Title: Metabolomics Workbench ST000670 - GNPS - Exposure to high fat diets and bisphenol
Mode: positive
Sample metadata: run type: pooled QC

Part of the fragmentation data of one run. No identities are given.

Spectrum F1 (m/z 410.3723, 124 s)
Product m/z	59.0621	87.0506	197.1290	220.1223	348.2883	369.2064	410.3717
Abund	100	5	8	6	66	21	39

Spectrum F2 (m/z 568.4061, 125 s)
Product m/z	184.0722	327.2890	473.2626	492.3423	510.3532	532.2755	532.3353	568.4065
Abund	7	7	75	4	54	7	100	7

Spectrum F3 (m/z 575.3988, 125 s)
Product m/z	184.0725	473.2644	492.3446	510.3537	532.3379	568.3401	568.4036
Abund	12	30	7	100	42	14	9

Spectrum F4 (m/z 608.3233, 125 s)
Product m/z	104.1080	184.0714	451.2198	473.2630	489.2363	492.2749	510.3540	531.2763	532.3377	548.2988	568.3398	575.3314	575.4108	608.3212
Abund	3	5	2	4	3	6	14	3	12	8	2	5	52	100

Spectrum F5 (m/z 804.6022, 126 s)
Product m/z	133.0847	177.1106	353.2145	492.2740	575.4099	591.3522	608.3199	608.3798	787.5733	802.0211	804.6017
Abund	3	2	1	1	3	16	10	1	1	1	100

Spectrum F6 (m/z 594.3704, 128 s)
Product m/z	119.0850	133.0645	184.0727	263.1280	397.2002	411.1801	531.2724	576.3298	594.3740
Abund	10	6	16	18	16	6	88	100	33

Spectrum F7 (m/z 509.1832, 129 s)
Product m/z	104.1064	133.0852	177.1121	283.1744	465.3764	482.3599	482.4038	492.2246	509.1833
Abund	6	5	5	63	22	6	100	5	15

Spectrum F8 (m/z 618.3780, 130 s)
Product m/z	88.1126	531.2758	589.3256	618.3775
Abund	25	3	50	100

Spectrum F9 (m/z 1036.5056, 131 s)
Product m/z	397.2000	531.2737	548.2996	632.3910	1036.5093
Abund	5	100	48	5	36

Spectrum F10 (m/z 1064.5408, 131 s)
Product m/z	397.2003	531.2721	533.3397	548.2983	576.3310	1036.5095	1064.5457
Abund	7	100	6	29	35	31	4

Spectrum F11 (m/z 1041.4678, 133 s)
Product m/z	503.3041	553.2532	716.5489	1041.4622
Abund	18	58	100	16

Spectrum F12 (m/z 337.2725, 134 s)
Product m/z	69.0683	263.2427	274.2715	301.2101	337.2701
Abund	6	5	10	100	57

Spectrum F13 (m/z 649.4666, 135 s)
Product m/z	415.2518	616.1765	628.4977
Abund	31	13	100

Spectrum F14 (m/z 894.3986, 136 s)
Product m/z	459.2793	594.1709	656.1678	672.4207	672.5254	894.3978
Abund	20	7	65	10	100	92

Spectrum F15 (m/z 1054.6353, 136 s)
Product m/z	184.0719	521.1390	524.3701	594.1669	656.1678	672.5240	894.3972	1054.6379
Abund	13	4	100	6	72	24	64	20

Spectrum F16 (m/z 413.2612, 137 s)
Product m/z	147.1200	151.0940	323.1718	333.2986	350.3269	383.1971	383.3314
Abund	6	5	4	10	6	100	28

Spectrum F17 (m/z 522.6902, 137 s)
Product m/z	104.1086	124.9992	184.0717	333.3022	383.1951	383.3296	413.2654	504.3456	520.6896
Abund	14	9	100	7	46	15	17	24	6

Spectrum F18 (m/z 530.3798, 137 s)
Product m/z	184.0722	274.2748	341.3052	383.1987	471.3041	504.3455	522.3536	530.3768
Abund	27	5	11	10	25	9	98	100

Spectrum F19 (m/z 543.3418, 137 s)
Product m/z	184.0715	341.3044	383.1949	471.3028	522.3548	530.3779
Abund	8	17	7	38	46	100

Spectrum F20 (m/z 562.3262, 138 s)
Product m/z	146.9811	341.3045	487.2789	503.2531	546.3524	562.3253
Abund	9	30	67	15	100	62

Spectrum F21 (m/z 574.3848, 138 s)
Product m/z	184.0713	341.3017	487.2767	503.2546	546.3508	562.3262	574.3873
Abund	6	12	37	26	67	100	33

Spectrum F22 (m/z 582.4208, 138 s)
Product m/z	184.0728	487.2782	503.2503	506.3622	524.3711	546.3513	562.3267	574.3900	582.4218
Abund	36	6	6	4	100	12	19	13	11

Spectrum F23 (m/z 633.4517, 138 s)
Product m/z	184.0724	524.3696	546.3602	562.3281	573.4150	574.3876	582.4263	591.4303	616.1744	633.4537
Abund	15	46	3	3	6	4	4	3	9	100

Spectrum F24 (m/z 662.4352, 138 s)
Product m/z	184.0725	524.3682	616.1721	633.4551	662.4390
Abund	6	11	9	100	16

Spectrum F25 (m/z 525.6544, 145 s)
Product m/z	86.0974	104.1075	105.1106	124.9995	184.0725	185.0756	342.3075	507.3621	523.6958
Abund	4	21	8	8	100	37	8	71	7

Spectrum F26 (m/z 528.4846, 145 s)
Product m/z	124.9993	184.0728	185.0757	186.0768	342.3073	507.3626	510.3703	525.3741
Abund	10	100	31	7	13	32	5	51

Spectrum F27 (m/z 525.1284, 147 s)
Product m/z	86.0973	104.1074	105.1104	124.9994	184.0725	185.0755	342.3076	506.3589	507.3624
Abund	5	23	7	8	100	35	8	8	72

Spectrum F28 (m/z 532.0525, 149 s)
Product m/z	124.9997	184.0728	185.0755	342.3074	473.2649	473.3104	507.3620	525.3721
Abund	11	100	31	11	6	7	40	73

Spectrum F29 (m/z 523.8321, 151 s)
Product m/z	86.0974	104.1076	124.9996	184.0729	258.1095	341.3045	506.3599
Abund	4	21	7	100	4	10	65

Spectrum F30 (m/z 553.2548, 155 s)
Product m/z	184.0726	532.3742	550.3860	553.2538
Abund	31	15	100	50

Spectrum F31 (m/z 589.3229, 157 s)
Product m/z	59.0624	263.1278	397.2011	411.1775	531.2727	576.3305	576.4037	589.3262
Abund	19	9	11	4	100	50	7	64

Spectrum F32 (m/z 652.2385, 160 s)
Product m/z	337.0229	393.0830	469.1189	525.1793	531.2711	581.2426	635.2873
Abund	11	7	7	21	24	100	6

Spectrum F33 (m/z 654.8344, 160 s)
Product m/z	337.0242	393.0865	469.1177	525.1802	526.1838	581.2411	582.2452	637.3025	638.3066
Abund	7	7	4	21	11	66	38	86	100

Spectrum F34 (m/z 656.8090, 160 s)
Product m/z	337.0238	393.0854	469.1179	525.1792	526.1832	527.1866	581.2420	582.2455	583.2484	584.2514	637.3051	638.3078	639.3121	640.3144
Abund	11	10	6	24	22	8	47	63	36	13	44	32	100	49

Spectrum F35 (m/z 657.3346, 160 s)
Product m/z	527.1860	528.1885	581.2424	582.2469	583.2486	584.2509	637.3047	638.3093	639.3115	640.3148	657.3407
Abund	6	5	9	8	20	29	20	15	20	100	19

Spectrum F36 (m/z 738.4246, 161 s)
Product m/z	102.1280	637.3052	659.2872	738.4172
Abund	11	11	100	44

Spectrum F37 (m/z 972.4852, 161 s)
Product m/z	581.2431	637.3041	638.3116	654.3317	655.3366	972.4843
Abund	16	100	30	41	10	24

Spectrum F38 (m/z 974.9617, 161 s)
Product m/z	581.2422	637.3049	638.3090	639.3115	654.3322	659.2874	660.2903	974.9609
Abund	20	100	22	4	10	26	5	7

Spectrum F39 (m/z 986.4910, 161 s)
Product m/z	581.2413	637.3044	638.3073	639.3110	654.3303	659.2870	660.2885	682.3630	683.3661	972.4835	974.9632	975.4631
Abund	17	100	22	5	20	45	7	69	15	4	13	9

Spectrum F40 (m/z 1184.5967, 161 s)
Product m/z	531.2736	548.3004	637.3049	654.3295	682.3611	974.9643	1184.5974
Abund	100	9	17	4	5	5	50

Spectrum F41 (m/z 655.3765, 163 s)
Product m/z	525.1797	526.1832	581.2425	582.2445	637.3047	638.3060
Abund	6	15	15	57	10	100

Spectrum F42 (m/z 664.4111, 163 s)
Product m/z	184.0724	337.0234	338.0269	393.0850	394.0895	470.1225	525.1789	526.1826	581.2410	582.2460	637.3045	638.3077	664.4169
Abund	29	8	4	7	6	5	12	32	18	87	6	46	100

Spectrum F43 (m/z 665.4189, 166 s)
Product m/z	184.0731	337.0241	393.0858	469.1151	525.1806	581.2422	637.3047	665.4230
Abund	5	10	11	7	41	100	64	18

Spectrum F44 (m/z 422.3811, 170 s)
Product m/z	151.0978	247.2392	265.2437	319.2829	339.2906	357.2975	379.2800	397.1967	397.2709	405.3543	405.3661
Abund	10	4	10	21	31	18	100	15	4	4	6

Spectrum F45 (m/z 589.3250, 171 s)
Product m/z	59.0619	119.0851	133.0643	263.1275	397.1987	411.1801	531.2738	553.2554	576.3311	589.3261
Abund	44	5	5	13	11	9	100	8	33	84

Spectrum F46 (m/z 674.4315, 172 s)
Product m/z	143.1144	184.0722	397.1971	531.2745	559.1635	560.3702	576.3324	589.3283	589.4504	614.1844	616.1791	618.1817	618.3712	674.4365
Abund	3	28	5	39	6	3	11	51	4	23	6	34	47	100

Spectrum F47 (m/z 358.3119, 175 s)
Product m/z	195.0185	237.0615	247.0479	247.2339	266.2532	274.9848	292.9812	313.1466	339.2269	339.2464	339.2862	339.3055	340.2901	341.0930
Abund	40	16	32	16	32	13	22	14	19	14	90	37	52	100

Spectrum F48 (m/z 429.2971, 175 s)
Product m/z	149.0222	167.0370	209.0796	279.1587	292.9836	339.2945	341.0892	358.1959	391.2055	391.2897	429.2999
Abund	100	11	5	7	4	5	10	6	10	18	39

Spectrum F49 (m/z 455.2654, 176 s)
Product m/z	149.0237	167.0327	304.2312	313.1392	321.2193	339.2195	357.2285	391.2865	395.2466	414.2729	429.2357	429.2985	429.3126	455.2632
Abund	26	19	11	8	12	100	20	43	30	9	12	37	21	72

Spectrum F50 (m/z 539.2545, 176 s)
Product m/z	104.1075	124.9993	159.0801	175.0162	184.0728	185.0764	231.0769	355.3221	466.3311	483.1966	520.3749	521.3797	537.6461	539.2555
Abund	7	5	22	7	100	11	5	9	8	8	33	15	5	54

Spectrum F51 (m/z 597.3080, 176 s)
Product m/z	59.0623	184.0726	355.3185	455.1313	483.1957	501.2881	521.3807	538.3837	539.2560	539.3882	539.4170	560.1310	560.3652	597.3089
Abund	19	6	7	5	5	32	9	55	13	72	4	4	59	100

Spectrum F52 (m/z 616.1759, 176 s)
Product m/z	455.1338	483.2054	501.2952	520.3789	537.2773	538.3878	539.2530	539.3899	539.4205	557.1620	560.3645	597.3049	597.4434	616.1753
Abund	3	1	5	1	2	8	3	9	1	12	9	28	2	100

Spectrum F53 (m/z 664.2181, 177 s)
Product m/z	184.0718	531.2709	538.3958	539.3829	552.2508	557.1605	597.3143	616.1738	622.3253	622.4110	630.3458	630.3782	630.4535	664.2211
Abund	26	27	6	6	7	38	24	100	11	31	6	51	11	43

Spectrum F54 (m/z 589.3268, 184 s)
Product m/z	59.0627	119.0854	263.1280	397.2010	411.1805	531.2720	553.2536	569.2313	576.3280	589.3240
Abund	43	5	11	9	5	100	11	7	32	87

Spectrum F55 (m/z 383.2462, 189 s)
Product m/z	323.2252	341.2357	359.2462	367.2815
Abund	6	48	38	100

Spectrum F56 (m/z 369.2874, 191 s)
Product m/z	253.2519	271.2620	327.2885	345.3000	351.3062	362.3268	369.2871
Abund	22	6	100	43	14	7	81

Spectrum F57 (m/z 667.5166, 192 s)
Product m/z	203.1421	219.1740	327.2217	341.2361	345.2302	359.2436	580.3743	597.3989	607.4946	667.5156
Abund	5	100	4	7	4	5	5	37	9	56

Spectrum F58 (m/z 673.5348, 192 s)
Product m/z	219.1729	327.2209	329.2420	341.2339	345.2317	359.2471	367.2799	389.2637	580.3705	597.3979	607.4954	631.5082	667.5135	673.5332
Abund	19	11	100	14	13	12	19	6	5	24	13	4	90	67

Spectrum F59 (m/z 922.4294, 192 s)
Product m/z	327.2207	341.2350	345.2300	359.2480	367.2794	443.2663	607.4971	656.1675	667.5165	727.5527	922.4296
Abund	10	6	11	7	16	16	4	45	100	9	77

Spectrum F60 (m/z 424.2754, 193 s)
Product m/z	301.1373	323.2268	341.2339	359.2462	377.2508	383.2411	383.2532	401.2556	413.2638	413.2967	413.3255
Abund	8	15	57	42	4	5	4	7	100	6	6

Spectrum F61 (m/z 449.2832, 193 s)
Product m/z	59.0610	104.9919	301.1406	341.2367	359.2458	361.2796	364.2536	367.2801	383.2831	389.2659	401.2493	401.2934	413.2652	449.2844
Abund	12	7	11	81	69	9	13	69	9	12	11	12	100	21

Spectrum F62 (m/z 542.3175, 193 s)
Product m/z	341.2346	359.2497	367.2820	383.2873	389.2637	401.2823	401.3017	407.2604	413.2661	424.2713	449.2869	449.3400	483.2428	542.3247
Abund	45	75	100	13	26	9	15	17	80	22	23	14	19	30

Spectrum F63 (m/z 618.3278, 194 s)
Product m/z	384.1895	487.2750	546.3534	602.3555	618.3293
Abund	4	5	11	100	89

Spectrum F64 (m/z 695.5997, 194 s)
Product m/z	351.3074	546.3539	602.3544	618.1813	618.3277	695.5996
Abund	65	7	51	16	100	18

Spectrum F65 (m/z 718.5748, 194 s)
Product m/z	351.3068	580.5361	602.3555	618.1820	618.3289	695.3561	695.5951	718.5649
Abund	100	5	30	8	52	6	19	47

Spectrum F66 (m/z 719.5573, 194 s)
Product m/z	184.0721	350.3061	351.3070	602.3537	617.2011	618.1890	618.3279	618.3989	659.2874	695.4221	695.4728	695.5963	717.2780	719.5585
Abund	2	1	15	7	2	3	12	1	1	2	1	5	1	100

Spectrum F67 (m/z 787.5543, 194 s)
Product m/z	351.3057	443.2689	718.5630	719.5610	727.5397	787.5580
Abund	5	13	10	100	5	22

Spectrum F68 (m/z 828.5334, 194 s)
Product m/z	184.0731	327.2174	345.2284	443.2665	618.3250	667.5173	718.5575	719.5590	727.5416	787.5532	787.5947	810.5184	828.5368
Abund	14	2	3	13	2	4	7	48	6	15	5	2	100

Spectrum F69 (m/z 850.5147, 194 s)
Product m/z	184.0731	667.4531	719.5607	787.5474	791.4420	828.5363	850.5189
Abund	9	4	18	6	6	100	41

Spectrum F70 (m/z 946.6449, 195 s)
Product m/z	602.3555	667.4582	719.5625	791.4417	828.5335	850.5168	946.6463
Abund	100	7	10	7	41	33	8

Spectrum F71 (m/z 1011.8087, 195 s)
Product m/z	602.3544	667.5157	719.5555	727.5400	791.4504	828.5363	850.5153	946.6467	1011.8118
Abund	100	37	4	7	5	21	18	10	58

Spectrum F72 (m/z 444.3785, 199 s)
Product m/z	59.0617	149.0233	167.0358	206.1493	236.1619	250.1777	266.1692	279.1571	362.2980	367.2784	383.3273	391.2822	408.3073	444.3766
Abund	100	95	25	11	44	88	23	25	27	40	17	63	49	64

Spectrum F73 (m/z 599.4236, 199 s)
Product m/z	149.0211	219.1733	220.1771	221.1809	250.1766	266.1741	360.2499	367.2811	391.2862	408.3085	444.3805	582.3796
Abund	5	82	100	39	6	5	6	5	13	8	13	12

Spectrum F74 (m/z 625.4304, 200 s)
Product m/z	219.1736	220.1773	221.1810	360.2531	432.3896	444.3775	565.2200	582.3835	599.3278	599.4076	599.4507	625.4318
Abund	10	10	5	1	1	2	1	2	1	14	4	100

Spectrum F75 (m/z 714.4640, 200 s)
Product m/z	184.0726	599.4120	625.4315	714.4710
Abund	29	7	100	100

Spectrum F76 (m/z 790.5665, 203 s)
Product m/z	177.0898	184.0727	219.1735	515.3108	574.3834	580.3719	591.3367	597.3245	597.3982	772.5488	790.5620
Abund	8	14	12	2	4	1	1	1	11	11	100

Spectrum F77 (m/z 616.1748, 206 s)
Product m/z	284.2952	296.3283	317.2765	334.3104	371.3111	388.3925	498.1503	557.1597	616.1743
Abund	9	6	2	3	1	24	2	11	100

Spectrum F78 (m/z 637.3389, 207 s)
Product m/z	388.3929	557.1609	581.2783	616.1760	637.3367
Abund	9	15	6	100	45

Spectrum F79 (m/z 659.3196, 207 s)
Product m/z	581.2734	637.3027	639.3214	654.3287	656.3351	659.3206
Abund	7	100	52	8	6	34

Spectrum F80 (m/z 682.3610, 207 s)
Product m/z	353.1863	581.2776	637.3338	639.3088	639.3514	659.2936	665.3445	677.2931	682.3638
Abund	2	4	32	6	2	28	1	3	100

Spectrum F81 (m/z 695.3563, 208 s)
Product m/z	59.0616	581.2771	637.3398	659.2906	682.3597	695.3597
Abund	9	4	23	4	77	100

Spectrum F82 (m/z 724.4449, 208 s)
Product m/z	88.1119	637.3372	682.3610	695.3568
Abund	12	9	17	100

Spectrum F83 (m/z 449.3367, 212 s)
Product m/z	59.0622	149.0226	150.0262	151.0267	341.2899	393.2956	449.3381
Abund	100	19	20	10	5	17	29

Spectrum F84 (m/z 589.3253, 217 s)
Product m/z	59.0624	133.0645	307.1171	310.3102	310.3267	397.1969	411.1737	413.2824	531.2745	589.3229
Abund	42	7	8	34	7	16	7	5	100	95

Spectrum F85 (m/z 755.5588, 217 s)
Product m/z	126.0216	337.2505	355.2645	413.2663	462.2664	480.2776	498.2879	531.2738	589.3292	738.5358	755.5590
Abund	6	8	6	5	30	100	55	4	17	29	43

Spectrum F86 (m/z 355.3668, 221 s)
Product m/z	87.0446	149.0587	254.1519	255.1352	310.1676	310.2293	324.3276	332.2059	332.2281	332.2921	338.2250	338.2467	338.3423	355.3685
Abund	5	6	5	6	8	5	7	6	8	100	10	4	15	51

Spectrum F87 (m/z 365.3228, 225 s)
Product m/z	282.1451	298.3087	299.3171	316.9629	320.9100	341.0902	341.3047	341.3286	342.0965	358.9745	359.2036	359.3169	359.3851	365.3226
Abund	5	45	19	5	5	7	25	10	11	4	16	8	6	100

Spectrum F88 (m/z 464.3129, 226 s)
Product m/z	74.0977	341.2993	359.3107	381.2971	423.3226	441.3360	447.2846	464.3088
Abund	6	6	6	100	17	4	32	11

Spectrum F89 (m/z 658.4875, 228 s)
Product m/z	133.0642	177.0906	307.1110	363.1750	391.2808	413.2620	419.2364	436.3403	459.2630	475.2961	492.3461	492.3969	617.1824	658.4896
Abund	4	40	3	5	4	2	4	8	7	11	4	7	7	100

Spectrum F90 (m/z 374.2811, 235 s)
Product m/z	310.3096	341.0932	358.2128	358.3069	374.2808
Abund	42	13	8	100	6

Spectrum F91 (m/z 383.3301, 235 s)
Product m/z	81.0701	135.1180	208.9651	310.3097	336.3354	341.0877	341.1020	358.3073	374.3334	381.2670	381.2962	381.3226	381.3846	383.3293
Abund	3	3	5	7	3	3	7	46	2	3	16	2	31	100
